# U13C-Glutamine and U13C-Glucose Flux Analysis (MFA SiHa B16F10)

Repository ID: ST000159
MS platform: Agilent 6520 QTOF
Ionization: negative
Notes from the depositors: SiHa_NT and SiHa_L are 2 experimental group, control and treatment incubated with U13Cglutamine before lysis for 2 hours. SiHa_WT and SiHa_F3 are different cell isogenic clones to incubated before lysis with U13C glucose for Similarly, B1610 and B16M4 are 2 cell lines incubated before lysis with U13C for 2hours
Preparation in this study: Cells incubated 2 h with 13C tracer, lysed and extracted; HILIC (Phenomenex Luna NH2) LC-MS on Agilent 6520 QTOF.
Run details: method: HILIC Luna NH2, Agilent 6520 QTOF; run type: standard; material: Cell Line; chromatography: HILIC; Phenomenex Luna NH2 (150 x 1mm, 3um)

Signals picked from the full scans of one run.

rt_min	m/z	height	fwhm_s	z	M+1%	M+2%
8.21	233.046	2.1e3	195	-	-	-
8.48	210.930	2.6e3	83	-	-	-
8.51	443.131	1.8e3	139	-	-	-
8.53	247.042	5.9e3	231	-	-	-
8.53	258.921	2.5e3	64	-	-	-
8.56	249.034	2.6e3	52	1	16	-
8.75	705.990	1.9e3	111	-	-	-
9.01	211.076	1.8e3	69	-	-	-
9.35	233.046	1.9e3	112	-	-	-
9.40	208.934	5.1e3	231	-	-	-
9.76	326.029	2.7e3	9	-	-	-
9.78	417.072	8.1e3	4	1	24	-
10.60	966.002	6.2e3	4	-	-	-
11.08	210.931	1.9e3	38	-	-	-
11.16	292.891	2.1e3	108	-	-	-
11.21	286.911	4.2e3	134	-	-	-
11.21	325.024	2.5e3	45	-	-	-
11.26	249.034	2.7e3	215	-	-	-
11.26	288.909	1.9e3	131	-	-	-
11.35	345.090	1.9e3	89	-	-	-
11.36	233.924	1.8e3	31	-	-	-
11.45	325.025	2.0e3	120	-	-	-
11.48	274.053	2.1e3	85	-	-	-
11.88	174.059	1.8e3	193	-	-	-
12.11	254.959	2.3e3	61	-	-	-
12.13	116.963	4.6e3	136	-	-	-
12.23	141.017	1.0e4	84	1	8	-
12.26	176.983	5.0e3	94	-	-	-
12.26	134.973	2.0e3	103	-	-	-
12.35	233.048	1.9e3	12	-	-	-
12.36	194.939	3.1e3	162	-	-	-
12.38	249.035	2.1e3	39	-	-	-
12.41	188.939	2.9e3	79	-	-	-
12.51	98.952	1.8e3	80	-	-	-
12.56	254.959	1.9e3	40	-	-	-
12.58	249.032	1.9e3	18	-	-	-
12.71	156.951	2.6e3	111	-	-	-
12.71	271.100	1.8e3	49	-	-	-
13.01	249.033	1.9e3	12	-	-	-
13.13	122.968	2.3e3	136	-	-	-
13.13	285.100	1.9e3	15	-	-	-
13.16	325.022	2.0e3	24	-	-	-
13.20	156.948	2.1e3	43	-	-	-
13.41	155.947	2.5e3	128	-	-	-
13.51	325.021	2.3e3	48	-	-	-
13.68	174.956	2.7e3	284	-	-	-
14.00	662.101	6.7e3	22	1	28	9
14.05	540.053	1.1e4	21	1	20	-
14.08	562.034	2.0e3	21	-	-	-
14.10	195.046	1.9e3	19	-	-	-
14.16	208.935	4.8e3	53	-	-	-
14.23	233.924	3.0e3	67	-	-	-
14.28	234.922	2.6e3	63	-	-	-
14.28	364.889	2.2e3	35	-	-	-
14.31	336.899	1.9e3	37	1	32	-
14.35	310.902	2.9e3	57	-	-	-
14.36	232.925	1.6e4	74	1	16	-
14.36	286.912	6.5e3	62	-	-	-
14.36	210.932	2.2e3	40	-	-	-
14.38	396.865	1.8e3	14	1	35	-
14.40	288.910	3.1e3	66	-	-	-
14.40	195.049	2.6e3	25	-	-	-
14.41	310.907	3.0e3	10	-	-	-
14.41	174.960	2.5e3	6	-	-	-
14.43	136.941	4.2e3	6	-	-	-
14.43	234.928	2.5e3	10	-	-	-
14.43	433.300	2.1e3	11	-	-	-
14.45	172.963	2.3e4	4	-	-	-
14.45	195.055	3.1e3	7	-	-	-
14.51	173.965	2.8e3	7	-	-	-
14.51	176.052	1.8e3	8	-	-	-
14.53	265.155	5.2e3	7	1	15	-
14.53	263.011	3.9e3	11	-	-	-
14.53	258.923	1.8e3	23	-	-	-
14.56	174.961	2.4e3	5	-	-	-
14.56	336.903	2.3e3	14	-	-	-
14.88	233.924	3.2e3	80	-	-	-
15.03	286.912	6.8e3	83	-	-	-
15.03	314.025	1.8e3	37	-	-	-
15.05	288.910	3.7e3	70	-	-	-
15.05	364.889	2.2e3	35	-	-	-
15.13	210.932	2.5e3	48	-	-	-
15.15	208.935	5.5e3	85	-	-	-
15.18	258.921	2.6e3	44	-	-	-
15.20	433.293	2.6e3	37	-	-	-
15.25	210.931	2.6e3	40	-	-	-
15.25	308.077	2.0e3	8	-	-	-
15.30	308.081	2.2e3	34	-	-	-
15.35	306.076	1.7e4	37	1	19	-
15.46	234.923	2.6e3	87	-	-	-
15.50	447.275	2.0e3	64	-	-	-
15.53	156.945	1.9e3	72	-	-	-
15.55	263.005	1.1e4	72	-	-	-
15.56	265.148	7.3e3	155	1	18	9
15.58	195.038	1.9e3	47	-	-	-
15.60	248.973	6.6e3	148	-	-	-
15.60	264.007	1.9e3	43	-	-	-
15.61	473.845	1.8e3	46	-	-	-
15.63	534.809	3.3e3	78	-	-	-
15.71	293.890	1.9e3	87	-	-	-
15.73	232.924	1.7e4	89	-	-	-
15.73	436.970	3.2e3	139	-	-	-
15.76	412.824	2.0e3	53	-	-	-
15.80	174.056	2.0e3	11	-	-	-
15.81	174.956	3.0e3	99	-	-	-
15.86	210.930	2.0e3	24	-	-	-
15.90	338.897	1.8e3	51	-	-	-
15.91	194.934	2.1e3	23	-	-	-
15.93	174.052	2.0e3	9	-	-	-
16.00	117.020	2.9e3	14	-	-	-
16.01	176.045	2.2e3	162	-	-	-
16.05	133.015	3.3e4	17	1	7	-
16.06	236.988	8.7e3	19	1	12	11
16.06	115.004	6.7e3	17	-	-	-
16.06	235.992	2.2e3	19	-	-	-
16.13	784.149	1.2e4	21	1	33	10
16.15	314.966	4.5e3	23	-	-	-
16.18	391.572	2.2e3	17	2	50	-
16.20	255.233	2.0e3	65	-	-	-
16.21	980.017	2.6e5	4	1	21	5
16.21	119.036	3.1e4	4	1	8	-
16.21	805.985	2.7e4	4	1	16	-
16.21	955.972	1.9e4	4	1	20	33
16.21	966.001	1.2e4	3	1	43	8
16.21	1040.038	1.1e4	3	1	28	-
16.21	982.998	4.9e3	4	1	18	-
16.21	996.010	4.3e3	5	1	25	-
16.21	705.990	4.3e3	4	-	-	-
16.21	880.023	3.5e3	4	-	-	-
16.21	999.919	2.8e3	5	1	24	100
16.21	255.232	2.4e3	5	-	-	-
16.21	229.012	2.2e3	17	-	-	-
16.21	283.263	2.0e3	6	-	-	-
16.26	664.117	7.7e3	21	-	-	-
16.33	96.962	3.0e3	16	-	-	-
16.33	665.119	2.1e3	23	-	-	-
16.35	348.905	4.9e3	16	-	-	-
16.36	330.893	2.7e3	10	-	-	-
16.36	426.881	2.5e3	17	-	-	-
16.38	252.914	6.7e3	11	1	12	18
16.38	366.927	5.8e3	18	1	21	20
16.40	174.953	3.5e3	17	-	-	-
16.43	288.949	9.5e3	19	1	17	10
16.43	289.034	3.2e3	23	-	-	-
16.43	444.910	2.9e3	16	-	-	-
16.43	287.953	2.6e3	16	-	-	-
16.45	259.022	4.9e3	24	-	-	-
16.45	198.955	2.2e3	31	-	-	-
16.46	340.932	1.9e3	16	-	-	-
16.56	165.020	2.4e3	20	-	-	-
16.58	121.030	2.6e3	20	-	-	-
16.61	286.913	4.8e3	12	-	-	-
16.66	293.892	2.0e3	47	-	-	-
16.68	233.924	2.6e3	51	-	-	-
16.70	176.899	1.8e3	14	-	-	-
16.71	473.848	2.0e3	12	-	-	-
16.73	234.872	1.8e3	20	-	-	-
16.73	587.307	1.8e3	22	-	-	-
16.75	316.848	1.8e3	18	-	-	-
16.76	238.870	2.2e3	18	-	-	-
16.76	237.869	1.9e3	11	-	-	-
16.78	346.056	3.6e3	24	-	-	-
16.78	240.870	2.9e3	19	-	-	-
16.78	112.938	1.8e3	16	-	-	-
16.80	210.932	2.0e3	20	-	-	-
16.83	310.902	4.3e3	49	-	-	-
16.86	286.912	4.9e3	30	1	17	-
16.88	412.825	2.4e3	45	-	-	-
16.88	156.946	2.2e3	109	-	-	-
16.93	398.863	3.2e3	46	-	-	-
16.93	473.845	2.5e3	27	-	-	-
16.95	456.830	3.5e3	41	-	-	-
16.95	288.910	2.2e3	13	-	-	-
16.96	293.891	2.0e3	18	-	-	-
17.00	414.873	2.8e3	47	1	37	-
17.01	396.865	1.1e4	48	1	36	-
17.01	395.868	3.1e3	49	-	-	-
17.01	294.888	2.2e3	43	-	-	-
17.03	474.842	9.3e3	44	1	37	32
17.03	534.808	4.1e3	43	-	-	-
17.03	337.898	3.3e3	62	-	-	-
17.05	292.891	9.2e3	59	-	-	-
17.06	234.919	3.5e3	19	-	-	-
17.06	370.868	3.3e3	47	-	-	-
17.10	449.289	2.2e3	168	-	-	-
17.11	312.894	2.3e3	15	-	-	-
17.11	535.809	1.8e3	41	-	-	-
17.30	270.889	3.7e3	46	-	-	-
17.33	350.860	1.4e4	51	-	-	-
17.33	178.894	3.1e3	36	-	-	-
17.35	272.883	6.8e4	46	-	-	-
17.35	216.853	4.9e3	14	-	-	-
17.35	310.990	2.4e3	39	1	31	-
17.38	273.883	1.5e4	44	-	-	-
17.38	117.929	5.1e3	25	-	-	-
17.38	376.857	2.3e3	24	-	-	-
17.38	134.894	2.3e3	17	-	-	-
17.40	294.832	5.2e3	13	-	-	-
17.40	248.973	4.2e3	149	-	-	-
17.41	116.929	4.0e4	25	-	-	-
17.41	274.882	9.8e3	53	-	-	-
17.41	159.892	6.3e3	43	-	-	-
17.41	197.904	1.9e3	33	-	-	-
17.43	195.906	3.5e4	43	-	-	-
17.43	351.860	3.9e3	49	-	-	-
17.43	114.934	2.2e3	26	-	-	-
17.43	394.867	1.8e3	25	-	-	-
17.45	194.906	2.1e5	42	-	-	-
17.46	176.895	3.3e4	44	-	-	-
17.48	362.051	6.3e3	20	1	15	-
17.48	174.901	2.0e3	40	-	-	-
17.50	428.837	3.4e3	52	-	-	-
17.51	196.905	1.7e4	44	-	-	-
17.51	192.911	1.2e4	40	-	-	-
17.51	177.895	5.7e3	43	-	-	-
17.56	197.907	1.8e3	7	-	-	-
17.63	980.017	1.8e5	4	1	22	-
17.63	955.973	1.4e4	4	-	-	-
17.63	1040.038	7.0e3	4	-	-	-
17.63	957.969	6.0e3	4	-	-	-
17.63	966.000	5.2e3	4	-	-	-
17.63	705.992	3.5e3	5	-	-	-
17.71	980.017	4.1e5	4	1	21	5
17.71	119.036	4.6e4	4	1	8	-
17.71	805.984	4.1e4	4	1	16	-
17.71	955.971	2.8e4	4	1	19	31
17.71	1040.037	1.7e4	4	1	28	-
17.71	965.999	1.1e4	4	1	53	13
17.71	705.992	6.5e3	4	1	18	-
17.71	996.009	6.3e3	4	1	26	-
17.71	880.023	5.1e3	4	-	-	-
17.71	983.000	5.1e3	4	1	7	-
17.71	999.920	5.0e3	4	-	-	-
17.71	1001.920	5.0e3	4	-	-	-
17.71	255.232	3.1e3	4	-	-	-
17.71	1030.011	2.8e3	5	-	-	-
17.71	691.974	2.4e3	4	-	-	-
17.81	461.290	1.8e3	317	-	-	-
17.85	176.045	2.1e3	43	-	-	-
17.85	476.839	2.1e3	17	-	-	-
18.00	275.017	2.8e3	17	-	-	-
18.06	293.997	2.1e3	20	-	-	-
18.06	174.059	1.9e3	93	-	-	-
18.08	111.009	2.3e3	20	-	-	-
18.10	117.019	2.9e3	22	-	-	-
18.11	191.020	6.4e4	19	1	8	-
18.11	173.003	1.1e4	13	-	-	-
18.13	294.993	7.0e3	21	1	16	-
18.13	742.068	5.3e3	22	1	28	10
18.13	129.020	2.1e3	21	-	-	-
18.16	372.971	4.7e3	20	1	20	-
18.18	193.033	1.8e3	6	-	-	-
18.28	433.294	3.7e3	424	-	-	-
18.30	195.032	2.5e3	30	-	-	-
18.33	980.016	1.6e5	4	1	21	-
18.33	119.035	2.1e4	4	1	7	-
18.33	805.984	1.8e4	5	1	16	-
18.33	1040.038	7.1e3	4	1	22	-
18.33	966.001	4.3e3	6	1	59	-
18.33	957.969	3.7e3	5	1	22	-
18.33	705.992	3.3e3	4	-	-	-
18.33	956.975	2.5e3	4	-	-	-
18.33	880.023	2.3e3	5	-	-	-
18.43	184.985	6.8e3	20	-	-	-
18.66	1040.035	7.0e3	5	-	-	-
18.66	965.998	4.6e3	5	-	-	-
18.66	880.022	2.4e3	5	-	-	-
18.66	195.032	2.2e3	173	-	-	-
18.66	120.038	1.9e3	7	-	-	-
18.73	208.934	2.8e3	125	-	-	-
18.78	286.912	3.6e3	151	-	-	-
18.80	234.921	3.3e3	98	-	-	-
18.81	288.910	1.8e3	30	-	-	-
18.86	955.971	1.1e4	5	1	17	31
18.91	322.930	3.0e3	19	-	-	-
18.91	166.976	2.8e3	13	-	-	-
18.95	244.954	1.8e3	18	-	-	-
18.96	980.016	1.4e5	5	1	22	-
18.96	119.036	2.0e4	5	-	-	-
18.96	805.984	1.6e4	5	1	18	-
18.96	955.970	1.0e4	5	-	-	-
18.96	426.021	6.7e3	23	1	19	-
18.96	1040.039	5.5e3	4	1	30	-
18.96	965.998	4.5e3	6	1	56	-
18.96	957.970	3.2e3	5	-	-	-
18.96	705.991	3.0e3	4	-	-	-
18.96	1001.918	2.8e3	5	1	16	-
18.96	416.269	1.9e3	290	-	-	-
18.98	166.974	2.4e3	14	-	-	-
19.10	415.875	1.9e3	49	-	-	-
19.11	436.970	3.0e3	225	-	-	-
19.13	195.033	2.0e3	9	-	-	-
19.16	259.922	1.8e3	29	-	-	-
19.20	176.046	2.0e3	79	-	-	-
19.45	416.271	2.0e3	8	-	-	-
19.46	808.117	4.3e3	22	1	35	15
19.50	403.556	8.8e3	21	2	34	-
19.55	354.856	1.8e3	79	-	-	-
19.58	306.077	3.4e3	146	-	-	-
19.58	449.290	2.8e3	299	-	-	-
19.63	264.007	1.8e3	89	-	-	-
19.73	413.858	2.3e3	8	-	-	-
19.76	176.045	1.9e3	50	-	-	-
19.81	447.275	2.2e3	359	-	-	-
19.81	416.269	2.1e3	125	-	-	-
19.95	413.825	2.2e3	11	-	-	-
20.11	413.862	2.3e3	9	-	-	-
20.13	257.925	2.1e3	43	-	-	-
20.13	174.059	1.9e3	128	-	-	-
20.35	208.935	2.5e3	74	-	-	-
20.36	312.900	2.1e3	147	-	-	-
20.38	214.914	1.9e3	43	-	-	-
20.43	596.812	2.0e3	8	-	-	-
20.48	981.018	3.1e4	5	-	-	-
20.48	119.036	1.8e4	5	-	-	-
20.48	1040.036	5.3e3	5	1	30	-
20.48	965.996	3.8e3	4	-	-	-
20.48	806.986	3.0e3	6	-	-	-
20.48	505.989	2.9e3	22	-	-	-
20.48	705.993	2.9e3	4	-	-	-
20.48	880.021	1.9e3	5	-	-	-
20.48	956.973	1.9e3	6	-	-	-
20.61	196.906	3.4e3	161	-	-	-
20.68	264.008	1.8e3	71	-	-	-
20.81	413.861	3.0e3	33	-	-	-
20.91	499.844	2.2e3	54	-	-	-
21.01	116.961	3.4e3	492	-	-	-
21.08	306.077	2.8e3	136	-	-	-
21.08	214.915	2.1e3	78	-	-	-
21.15	413.862	3.2e3	34	-	-	-
21.20	257.925	2.7e3	64	-	-	-
21.21	259.921	1.9e3	29	-	-	-
21.25	521.981	2.0e3	26	-	-	-
21.28	312.900	2.4e3	65	-	-	-
21.33	176.045	2.4e3	126	-	-	-
21.35	399.863	2.5e3	153	-	-	-
21.41	980.016	1.9e5	10	1	22	5
21.41	119.036	2.2e4	10	-	-	-
21.41	805.985	2.0e4	10	1	17	2
21.41	955.971	1.0e4	12	-	-	-
21.41	1040.037	8.3e3	7	1	30	5
21.41	965.999	5.5e3	8	1	49	-
21.41	705.989	3.0e3	12	-	-	-
21.41	983.000	2.4e3	16	-	-	-
21.41	354.853	2.1e3	9	-	-	-
21.43	176.896	3.2e3	10	-	-	-
21.68	980.016	1.5e5	5	1	21	-
21.68	119.036	2.1e4	4	1	7	-
21.68	805.984	1.9e4	4	1	16	-
21.68	1040.040	6.5e3	5	1	33	-
21.68	966.001	3.7e3	5	-	-	-
21.68	705.989	3.2e3	7	-	-	-
21.76	176.896	3.5e3	84	-	-	-
21.83	350.865	2.5e3	27	-	-	-
21.88	413.859	3.4e3	9	-	-	-
21.93	413.866	3.5e3	9	-	-	-
22.00	233.924	3.9e3	248	-	-	-
22.01	1040.037	9.3e3	5	1	28	-
22.01	966.000	6.4e3	4	1	48	-
22.01	983.002	2.7e3	5	1	15	-
22.03	980.016	1.8e5	5	1	21	4
22.03	119.036	2.5e4	4	1	6	-
22.03	805.984	2.1e4	5	1	15	-
22.03	955.971	1.0e4	5	1	21	34
22.03	705.992	3.6e3	4	-	-	-
22.03	880.019	2.3e3	5	-	-	-
22.05	353.858	2.3e3	133	-	-	-
22.08	176.900	3.1e3	8	-	-	-
22.08	273.884	2.0e3	29	-	-	-
22.10	318.888	3.7e3	158	-	-	-
22.16	274.880	5.5e3	12	-	-	-
22.20	176.925	1.8e3	48	-	-	-
22.26	350.860	2.3e3	17	-	-	-
22.28	502.837	1.9e3	105	-	-	-
22.38	413.860	3.3e3	10	-	-	-
22.38	259.921	2.4e3	78	-	-	-
22.40	350.863	2.2e3	67	-	-	-
22.51	119.036	2.1e4	4	1	7	-
22.51	1040.040	6.5e3	5	-	-	-
22.56	372.866	2.1e3	249	1	30	26
22.56	595.794	2.0e3	179	-	-	-
22.58	273.884	1.8e3	150	-	-	-
22.60	318.886	3.6e3	16	-	-	-
22.63	413.861	3.4e3	36	-	-	-
22.83	683.790	2.1e3	233	-	-	-
22.91	699.796	1.9e3	188	-	-	-
22.93	560.808	2.6e3	7	-	-	-
22.96	595.805	1.9e3	12	-	-	-
22.98	637.786	2.4e3	311	-	-	-
23.00	176.926	1.8e3	32	-	-	-
23.05	596.815	3.1e3	140	-	-	-
23.05	655.794	2.5e3	356	-	-	-
23.20	518.849	1.4e4	358	-	-	-
23.21	701.799	1.8e3	99	-	-	-
23.23	196.905	2.5e3	12	-	-	-
23.25	955.972	1.3e4	4	1	23	36
23.25	966.000	4.7e3	4	-	-	-
23.25	255.232	2.2e3	7	-	-	-
23.25	658.791	2.1e3	349	-	-	-
23.28	214.915	2.6e3	143	-	-	-
